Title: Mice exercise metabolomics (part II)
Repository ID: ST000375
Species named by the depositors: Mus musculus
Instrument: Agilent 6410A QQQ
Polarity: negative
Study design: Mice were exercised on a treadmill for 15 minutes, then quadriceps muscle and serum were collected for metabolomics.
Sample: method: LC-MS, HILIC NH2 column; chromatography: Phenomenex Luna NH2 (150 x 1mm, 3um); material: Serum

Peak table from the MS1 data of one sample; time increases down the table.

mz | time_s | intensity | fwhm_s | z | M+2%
417.079 | 979 | 1.5e3 | 61 | - | -
312.993 | 979 | 1.2e3 | 9 | - | -
209.074 | 980 | 1.5e3 | 4 | - | -
133.013 | 981 | 1.5e3 | 16 | - | -
459.305 | 982 | 1.5e3 | 22 | - | -
267.073 | 982 | 1.2e3 | 21 | - | -
259.929 | 982 | 1.2e3 | 34 | - | -
210.936 | 983 | 2.4e3 | 28 | - | -
138.944 | 983 | 1.9e3 | 28 | - | -
133.008 | 984 | 1.6e3 | 10 | - | -
77.046 | 985 | 2.4e3 | 12 | - | -
187.102 | 985 | 1.8e3 | 41 | - | -
176.937 | 985 | 1.8e3 | 48 | - | -
607.385 | 985 | 1.5e3 | 59 | - | -
435.284 | 986 | 1.3e3 | 10 | - | -
407.277 | 987 | 1.6e3 | 47 | - | -
168.971 | 987 | 1.5e3 | 12 | - | -
223.041 | 987 | 1.3e3 | 8 | - | -
256.244 | 989 | 1.6e3 | 98 | - | -
197.005 | 991 | 2.0e3 | 15 | - | -
231.095 | 991 | 1.3e3 | 15 | - | -
247.067 | 992 | 1.9e3 | 6 | - | -
112.944 | 992 | 1.5e3 | 8 | - | -
241.226 | 992 | 1.4e3 | 15 | - | -
430.841 | 992 | 1.3e3 | 6 | - | -
271.102 | 993 | 1.3e3 | 17 | - | -
293.182 | 994 | 1.2e3 | 17 | - | -
128.043 | 996 | 2.1e3 | 93 | - | -
198.964 | 996 | 1.4e3 | 58 | - | -
195.038 | 997 | 2.2e3 | 10 | - | -
168.972 | 997 | 1.7e3 | 12 | - | -
205.073 | 997 | 1.3e3 | 23 | - | -
489.289 | 998 | 1.2e3 | 51 | - | -
253.029 | 1001 | 2.2e3 | 19 | - | -
267.072 | 1001 | 1.4e3 | 19 | - | -
294.898 | 1002 | 2.3e3 | 48 | - | -
235.119 | 1002 | 1.4e3 | 54 | - | -
423.280 | 1004 | 1.6e3 | 65 | - | -
312.904 | 1004 | 1.5e3 | 8 | - | -
390.261 | 1004 | 1.5e3 | 13 | - | -
432.265 | 1004 | 1.4e3 | 10 | - | -
359.176 | 1004 | 1.3e3 | 34 | - | -
116.935 | 1005 | 2.1e3 | 14 | - | -
268.916 | 1005 | 1.4e3 | 11 | - | -
196.916 | 1006 | 2.4e3 | 21 | - | -
195.916 | 1006 | 2.4e3 | 18 | - | -
174.066 | 1006 | 2.2e3 | 46 | - | -
176.903 | 1006 | 2.0e3 | 11 | - | -
168.974 | 1006 | 1.6e3 | 6 | - | -
414.877 | 1006 | 1.6e3 | 9 | 1 | -
268.913 | 1006 | 1.4e3 | 15 | - | -
607.390 | 1007 | 1.3e3 | 12 | - | -
475.296 | 1008 | 1.2e3 | 17 | - | -
177.045 | 1009 | 1.9e3 | 5 | - | -
407.275 | 1011 | 1.6e3 | 9 | - | -
138.944 | 1011 | 1.5e3 | 13 | - | -
138.978 | 1012 | 2.2e3 | 44 | - | -
133.012 | 1012 | 1.3e3 | 15 | - | -
237.096 | 1012 | 1.3e3 | 25 | - | -
263.112 | 1012 | 1.2e3 | 12 | - | -
275.109 | 1013 | 1.8e3 | 12 | - | -
271.096 | 1013 | 1.4e3 | 11 | - | -
417.086 | 1013 | 1.2e3 | 13 | - | -
176.936 | 1014 | 2.3e3 | 13 | - | -
289.109 | 1015 | 2.2e3 | 7 | - | -
277.126 | 1015 | 1.4e3 | 8 | - | -
390.258 | 1016 | 1.7e3 | 32 | - | -
247.065 | 1018 | 2.2e3 | 19 | - | -
138.945 | 1020 | 1.8e3 | 35 | - | -
463.279 | 1020 | 1.2e3 | 43 | - | -
465.289 | 1020 | 1.2e3 | 16 | - | -
338.904 | 1021 | 2.0e3 | 93 | - | -
340.937 | 1021 | 1.3e3 | 24 | - | -
259.111 | 1021 | 1.2e3 | 11 | - | -
231.094 | 1022 | 1.9e3 | 14 | - | -
254.914 | 1022 | 1.5e3 | 57 | - | -
423.279 | 1023 | 1.6e3 | 28 | - | -
217.086 | 1024 | 2.2e3 | 10 | - | -
247.070 | 1024 | 2.2e3 | 6 | - | -
214.923 | 1024 | 2.0e3 | 85 | - | -
475.305 | 1025 | 1.4e3 | 18 | - | -
407.270 | 1025 | 1.4e3 | 15 | - | -
267.074 | 1025 | 1.3e3 | 12 | - | -
241.224 | 1026 | 1.3e3 | 24 | - | -
231.091 | 1028 | 1.7e3 | 16 | - | -
407.282 | 1028 | 1.6e3 | 27 | 1 | -
159.900 | 1029 | 1.4e3 | 13 | - | -
277.127 | 1030 | 1.2e3 | 18 | - | -
459.310 | 1031 | 1.2e3 | 19 | - | -
177.903 | 1031 | 1.2e3 | 8 | - | -
215.062 | 1032 | 1.9e3 | 14 | - | -
147.039 | 1032 | 1.3e3 | 23 | - | -
187.103 | 1033 | 1.7e3 | 25 | - | -
259.927 | 1033 | 1.3e3 | 18 | - | -
461.287 | 1033 | 1.3e3 | 15 | - | -
288.938 | 1034 | 2.0e3 | 12 | - | -
245.104 | 1034 | 1.7e3 | 12 | - | -
155.070 | 1035 | 1.6e3 | 27 | - | -
219.066 | 1035 | 1.4e3 | 8 | - | -
176.932 | 1036 | 2.3e3 | 14 | - | -
265.154 | 1036 | 1.7e3 | 14 | - | -
447.278 | 1037 | 2.3e3 | 151 | - | -
197.002 | 1037 | 2.1e3 | 47 | - | -
143.115 | 1037 | 2.0e3 | 25 | - | -
435.283 | 1037 | 1.4e3 | 44 | - | -
176.990 | 1039 | 2.2e3 | 19 | - | -
197.006 | 1039 | 2.0e3 | 11 | - | -
283.061 | 1039 | 1.4e3 | 24 | - | -
417.083 | 1040 | 1.3e3 | 15 | - | -
313.071 | 1040 | 1.2e3 | 12 | - | -
171.146 | 1041 | 2.2e3 | 15 | - | -
331.000 | 1041 | 1.3e3 | 57 | - | -
174.066 | 1042 | 2.1e3 | 40 | - | -
247.064 | 1043 | 2.1e3 | 17 | - | -
269.052 | 1043 | 1.2e3 | 12 | - | -
490.808 | 1044 | 1.3e3 | 48 | - | -
141.024 | 1045 | 2.3e3 | 162 | - | -
145.058 | 1046 | 1.4e3 | 25 | - | -
406.253 | 1046 | 1.3e3 | 51 | - | -
303.118 | 1047 | 1.3e3 | 8 | - | -
138.976 | 1048 | 1.5e3 | 7 | - | -
461.294 | 1048 | 1.3e3 | 21 | - | -
343.081 | 1049 | 1.8e3 | 25 | - | -
275.115 | 1049 | 1.8e3 | 41 | - | -
155.070 | 1049 | 1.7e3 | 14 | - | -
257.934 | 1049 | 1.4e3 | 73 | - | -
255.028 | 1049 | 1.3e3 | 20 | - | -
267.073 | 1049 | 1.3e3 | 13 | - | -
157.020 | 1050 | 2.2e3 | 13 | - | -
265.156 | 1050 | 1.7e3 | 26 | - | -
473.293 | 1050 | 1.4e3 | 47 | - | -
256.967 | 1050 | 1.2e3 | 79 | - | -
254.915 | 1052 | 1.5e3 | 29 | - | -
259.930 | 1052 | 1.4e3 | 29 | - | -
247.067 | 1054 | 1.8e3 | 5 | - | -
312.995 | 1054 | 1.4e3 | 90 | - | -
313.939 | 1055 | 2.1e3 | 6 | - | -
210.993 | 1055 | 1.8e3 | 6 | - | -
138.979 | 1055 | 1.5e3 | 8 | - | -
270.946 | 1055 | 1.3e3 | 14 | - | -
256.243 | 1056 | 1.4e3 | 24 | - | -
447.280 | 1057 | 2.3e3 | 176 | - | -
129.098 | 1057 | 1.4e3 | 44 | - | -
176.902 | 1058 | 2.1e3 | 18 | - | -
328.055 | 1058 | 1.9e3 | 13 | - | -
423.281 | 1058 | 1.8e3 | 25 | - | -
122.976 | 1058 | 1.3e3 | 32 | - | -
435.278 | 1058 | 1.3e3 | 15 | - | -
277.131 | 1058 | 1.2e3 | 20 | - | -
176.991 | 1059 | 2.1e3 | 6 | - | -
247.065 | 1059 | 1.9e3 | 13 | - | -
187.026 | 1059 | 1.5e3 | 8 | - | -
475.304 | 1059 | 1.2e3 | 18 | - | -
416.277 | 1060 | 1.9e3 | 76 | - | -
372.977 | 1060 | 1.6e3 | 15 | - | -
176.989 | 1061 | 2.3e3 | 259 | - | -
197.044 | 1061 | 1.9e3 | 17 | - | -
192.073 | 1061 | 1.8e3 | 13 | - | -
312.992 | 1061 | 1.3e3 | 12 | - | -
257.932 | 1062 | 1.6e3 | 13 | - | -
132.036 | 1062 | 1.4e3 | 10 | - | -
129.061 | 1062 | 1.2e3 | 26 | - | -
138.944 | 1063 | 1.5e3 | 9 | - | -
147.038 | 1063 | 1.5e3 | 16 | - | -
407.282 | 1064 | 1.6e3 | 18 | - | -
353.865 | 1064 | 1.2e3 | 89 | - | -
198.963 | 1065 | 1.3e3 | 17 | - | -
138.976 | 1065 | 1.2e3 | 8 | - | -
171.146 | 1066 | 2.0e3 | 93 | - | -
459.310 | 1066 | 1.5e3 | 35 | - | -
450.300 | 1067 | 1.3e3 | 122 | - | -
177.048 | 1068 | 2.4e3 | 60 | - | -
267.069 | 1068 | 1.4e3 | 8 | - | -
271.089 | 1068 | 1.3e3 | 6 | - | -
473.288 | 1068 | 1.2e3 | 22 | - | -
210.982 | 1069 | 1.2e3 | 11 | - | -
247.067 | 1071 | 1.8e3 | 12 | - | -
138.980 | 1071 | 1.6e3 | 15 | - | -
116.936 | 1072 | 1.9e3 | 18 | - | -
311.909 | 1072 | 1.9e3 | 78 | - | -
313.938 | 1073 | 2.1e3 | 94 | - | -
129.028 | 1074 | 1.9e3 | 24 | - | -
176.936 | 1075 | 2.1e3 | 13 | - | -
432.271 | 1076 | 1.5e3 | 128 | - | -
437.296 | 1077 | 1.2e3 | 14 | - | -
253.031 | 1079 | 2.4e3 | 21 | - | -
203.063 | 1079 | 1.6e3 | 8 | - | -
174.067 | 1081 | 2.0e3 | 35 | - | -
210.993 | 1081 | 1.7e3 | 10 | - | -
465.291 | 1081 | 1.6e3 | 24 | - | -
271.096 | 1081 | 1.3e3 | 11 | - | -
254.914 | 1082 | 1.6e3 | 25 | - | -
176.903 | 1082 | 1.2e3 | 12 | - | -
115.084 | 1083 | 2.0e3 | 74 | - | -
435.283 | 1085 | 1.4e3 | 24 | - | -
143.115 | 1086 | 2.0e3 | 166 | - | -
192.076 | 1086 | 1.7e3 | 37 | - | -
187.104 | 1086 | 1.6e3 | 22 | - | -
607.388 | 1088 | 1.3e3 | 197 | - | -
277.134 | 1088 | 1.3e3 | 14 | - | -
237.100 | 1088 | 1.3e3 | 38 | - | -
133.013 | 1090 | 1.4e3 | 74 | - | -
177.047 | 1092 | 2.1e3 | 42 | - | -
390.259 | 1092 | 1.9e3 | 114 | - | -
126.912 | 1092 | 1.4e3 | 130 | - | -
417.080 | 1092 | 1.3e3 | 48 | - | -
257.935 | 1093 | 1.9e3 | 34 | - | -
435.288 | 1093 | 1.3e3 | 15 | - | -
459.315 | 1093 | 1.3e3 | 6 | - | -
197.004 | 1094 | 2.2e3 | 13 | - | -
128.044 | 1094 | 1.6e3 | 83 | - | -
227.210 | 1094 | 1.4e3 | 32 | - | -
325.034 | 1094 | 1.3e3 | 18 | - | -
461.291 | 1094 | 1.2e3 | 21 | - | -
129.099 | 1095 | 1.3e3 | 52 | - | -
331.004 | 1095 | 1.2e3 | 11 | - | -
473.291 | 1095 | 1.2e3 | 27 | - | -
176.936 | 1096 | 1.9e3 | 10 | - | -
256.245 | 1096 | 1.3e3 | 42 | - | -
177.050 | 1097 | 2.0e3 | 15 | - | -
364.895 | 1098 | 2.1e3 | 11 | - | -
195.913 | 1099 | 1.5e3 | 16 | - | -
417.075 | 1099 | 1.2e3 | 5 | - | -
197.001 | 1102 | 2.3e3 | 12 | - | -
265.155 | 1102 | 1.3e3 | 69 | - | -
210.982 | 1102 | 1.2e3 | 8 | - | -
217.107 | 1103 | 1.2e3 | 17 | - | -
247.061 | 1104 | 1.7e3 | 14 | - | -
254.916 | 1105 | 1.7e3 | 19 | - | -
331.007 | 1105 | 1.2e3 | 11 | - | -
193.063 | 1106 | 2.1e3 | 16 | 1 | -
331.001 | 1106 | 1.2e3 | 9 | - | -
463.283 | 1107 | 1.2e3 | 11 | - | -
267.072 | 1108 | 1.8e3 | 18 | - | -
475.307 | 1108 | 1.2e3 | 64 | - | -
254.967 | 1109 | 1.9e3 | 141 | - | -
233.053 | 1110 | 2.3e3 | 8 | - | -
434.302 | 1110 | 1.7e3 | 211 | - | -
247.064 | 1111 | 2.0e3 | 42 | - | -
259.930 | 1114 | 1.5e3 | 25 | - | -
138.975 | 1114 | 1.3e3 | 10 | - | -
138.980 | 1115 | 1.5e3 | 29 | - | -
272.894 | 1116 | 2.2e3 | 28 | - | -
461.293 | 1118 | 1.3e3 | 19 | - | -
416.276 | 1119 | 1.7e3 | 112 | - | -
259.124 | 1119 | 1.2e3 | 8 | - | -
168.972 | 1121 | 2.4e3 | 117 | - | -
197.003 | 1121 | 2.1e3 | 35 | - | -
254.915 | 1122 | 1.9e3 | 28 | - | -
318.899 | 1122 | 1.6e3 | 12 | - | -
198.963 | 1122 | 1.3e3 | 19 | - | -
480.309 | 1123 | 2.0e3 | 19 | - | -
364.897 | 1124 | 2.3e3 | 245 | - | -
552.823 | 1124 | 1.5e3 | 81 | - | -
407.284 | 1126 | 1.9e3 | 151 | - | -
257.933 | 1127 | 2.3e3 | 62 | - | -
174.068 | 1127 | 2.1e3 | 11 | - | -
473.289 | 1127 | 1.4e3 | 40 | - | -
195.914 | 1127 | 1.3e3 | 9 | - | -
457.840 | 1128 | 1.2e3 | 38 | - | -
461.296 | 1130 | 1.5e3 | 17 | - | -
288.955 | 1134 | 2.2e3 | 28 | - | -
247.064 | 1134 | 1.9e3 | 14 | - | -
318.899 | 1134 | 1.5e3 | 7 | - | -
133.008 | 1134 | 1.2e3 | 8 | - | -
331.001 | 1137 | 1.3e3 | 9 | - | -
366.900 | 1139 | 1.2e3 | 13 | - | -
413.831 | 1139 | 1.2e3 | 7 | - | -
312.909 | 1140 | 2.3e3 | 78 | - | -
174.068 | 1141 | 1.8e3 | 11 | - | -
254.916 | 1142 | 1.8e3 | 8 | - | -
413.882 | 1143 | 1.2e3 | 16 | - | -
275.116 | 1144 | 1.8e3 | 57 | - | -
198.962 | 1145 | 1.5e3 | 10 | - | -
209.075 | 1147 | 1.6e3 | 93 | - | -
122.976 | 1147 | 1.4e3 | 165 | - | -
406.255 | 1148 | 1.3e3 | 53 | - | -
371.876 | 1149 | 2.1e3 | 108 | - | -
241.020 | 1149 | 1.5e3 | 6 | - | -
191.028 | 1150 | 2.4e3 | 12 | - | -
272.893 | 1150 | 2.2e3 | 26 | - | -
259.931 | 1150 | 1.9e3 | 20 | - | -
254.966 | 1151 | 2.2e3 | 53 | - | -
141.024 | 1155 | 2.0e3 | 131 | - | -
198.965 | 1155 | 1.5e3 | 12 | - | -
138.982 | 1156 | 1.2e3 | 14 | - | -
192.077 | 1157 | 1.6e3 | 25 | - | -
390.259 | 1158 | 1.8e3 | 32 | - | -
366.902 | 1159 | 1.4e3 | 7 | - | -
313.936 | 1160 | 1.6e3 | 40 | - | -
270.949 | 1161 | 1.6e3 | 13 | - | -
197.004 | 1162 | 2.1e3 | 42 | - | -
473.292 | 1162 | 1.3e3 | 39 | - | -
198.011 | 1164 | 2.2e3 | 10 | - | -
287.925 | 1165 | 1.3e3 | 41 | - | -
423.282 | 1166 | 2.0e3 | 256 | 1 | -
247.062 | 1167 | 1.8e3 | 26 | - | -
126.913 | 1167 | 1.5e3 | 36 | - | -
413.831 | 1167 | 1.5e3 | 14 | - | -
192.079 | 1167 | 1.2e3 | 13 | - | -
275.117 | 1169 | 1.5e3 | 8 | - | -
419.095 | 1171 | 1.8e3 | 13 | - | -
270.943 | 1171 | 1.3e3 | 7 | - | -
277.131 | 1173 | 1.2e3 | 18 | - | -
287.920 | 1174 | 1.3e3 | 11 | - | -
442.876 | 1175 | 1.6e3 | 91 | - | -
171.146 | 1175 | 1.4e3 | 101 | - | -
357.003 | 1176 | 1.4e3 | 61 | - | -
461.295 | 1177 | 1.2e3 | 27 | - | -
331.004 | 1179 | 1.7e3 | 73 | - | -
133.006 | 1181 | 1.4e3 | 22 | - | -
192.078 | 1181 | 1.2e3 | 18 | - | -
187.106 | 1181 | 1.2e3 | 16 | - | -
191.031 | 1183 | 2.1e3 | 10 | - | -
247.063 | 1183 | 1.9e3 | 23 | - | -
431.842 | 1185 | 1.3e3 | 47 | - | -
275.116 | 1186 | 1.6e3 | 130 | - | -
237.099 | 1186 | 1.5e3 | 82 | - | -
216.926 | 1186 | 1.2e3 | 135 | - | -
490.806 | 1187 | 2.1e3 | 10 | - | -
197.004 | 1187 | 2.1e3 | 16 | - | -
138.976 | 1190 | 1.3e3 | 20 | - | -
477.847 | 1191 | 1.3e3 | 71 | - | -
265.062 | 1193 | 1.4e3 | 43 | - | -
141.022 | 1194 | 1.8e3 | 7 | - | -
519.855 | 1194 | 1.4e3 | 38 | - | -
196.942 | 1194 | 1.2e3 | 8 | - | -
198.963 | 1195 | 1.7e3 | 61 | - | -
465.292 | 1196 | 1.7e3 | 34 | - | -
459.312 | 1198 | 1.2e3 | 30 | - | -
331.004 | 1199 | 1.4e3 | 26 | - | -
554.823 | 1199 | 1.3e3 | 51 | 1 | -
354.864 | 1201 | 2.1e3 | 126 | - | -
426.031 | 1201 | 1.6e3 | 15 | - | -
465.287 | 1203 | 1.3e3 | 22 | - | -
256.245 | 1203 | 1.2e3 | 54 | - | -
432.270 | 1204 | 1.2e3 | 45 | - | -
168.972 | 1205 | 2.1e3 | 103 | - | -
357.004 | 1205 | 1.5e3 | 21 | - | -
272.891 | 1206 | 1.8e3 | 54 | - | -
270.949 | 1208 | 1.5e3 | 25 | - | -
197.001 | 1209 | 2.0e3 | 71 | - | -
247.064 | 1209 | 1.6e3 | 10 | - | -
339.906 | 1210 | 1.3e3 | 49 | - | -
276.939 | 1210 | 1.3e3 | 11 | - | -
237.101 | 1210 | 1.2e3 | 12 | - | -
265.062 | 1211 | 1.2e3 | 10 | - | -
434.977 | 1211 | 1.2e3 | 12 | 1 | -
434.308 | 1212 | 1.4e3 | 11 | - | -
413.867 | 1213 | 1.9e3 | 9 | - | -
276.890 | 1213 | 1.4e3 | 71 | - | -
254.965 | 1216 | 2.0e3 | 36 | - | -
138.974 | 1216 | 1.2e3 | 7 | - | -
187.105 | 1216 | 1.2e3 | 59 | - | -
192.077 | 1217 | 1.4e3 | 52 | - | -
581.375 | 1218 | 1.5e3 | 115 | - | -
247.067 | 1219 | 1.8e3 | 18 | - | -
260.931 | 1220 | 1.4e3 | 13 | - | -
413.861 | 1221 | 1.6e3 | 6 | - | -
390.261 | 1221 | 1.5e3 | 134 | - | -
270.950 | 1222 | 1.4e3 | 18 | - | -
339.909 | 1222 | 1.2e3 | 14 | - | -
177.044 | 1223 | 2.0e3 | 11 | - | -
380.913 | 1223 | 1.8e3 | 74 | - | -
596.811 | 1224 | 1.2e3 | 14 | - | -
267.073 | 1225 | 1.8e3 | 71 | - | -
272.893 | 1225 | 1.6e3 | 12 | - | -
174.067 | 1226 | 2.3e3 | 177 | - | -
195.044 | 1226 | 2.0e3 | 9 | - | -
133.009 | 1226 | 1.2e3 | 16 | - | -
577.828 | 1227 | 1.4e3 | 10 | - | -
399.871 | 1227 | 1.3e3 | 70 | - | -
191.029 | 1228 | 2.1e3 | 60 | - | -
265.059 | 1228 | 1.6e3 | 20 | - | -
416.275 | 1230 | 1.3e3 | 30 | - | -
288.932 | 1231 | 2.4e3 | 9 | - | -
98.960 | 1231 | 2.3e3 | 367 | - | -
339.905 | 1234 | 1.5e3 | 11 | - | -
413.868 | 1235 | 2.1e3 | 9 | - | -
407.282 | 1235 | 1.8e3 | 15 | 1 | -
475.310 | 1236 | 1.2e3 | 6 | - | -
439.884 | 1238 | 2.1e3 | 79 | - | -
434.302 | 1239 | 1.6e3 | 90 | - | -
165.031 | 1240 | 2.2e3 | 53 | - | -
247.064 | 1240 | 1.8e3 | 56 | - | -
275.890 | 1240 | 1.4e3 | 43 | - | -
596.811 | 1240 | 1.4e3 | 8 | - | -
168.972 | 1241 | 2.2e3 | 9 | - | -
364.897 | 1241 | 1.6e3 | 26 | - | -
407.287 | 1241 | 1.5e3 | 29 | - | -
596.821 | 1244 | 1.2e3 | 10 | - | -
288.919 | 1245 | 2.4e3 | 5 | - | -
272.894 | 1245 | 1.9e3 | 8 | - | -
434.980 | 1245 | 1.4e3 | 25 | 1 | -
406.542 | 1247 | 1.4e3 | 9 | - | -
267.076 | 1247 | 1.4e3 | 17 | - | -
550.776 | 1247 | 1.2e3 | 117 | - | -
432.841 | 1252 | 1.5e3 | 145 | - | -
307.684 | 1253 | 1.9e3 | 9 | 3 | -
483.504 | 1254 | 1.9e3 | 9 | - | -
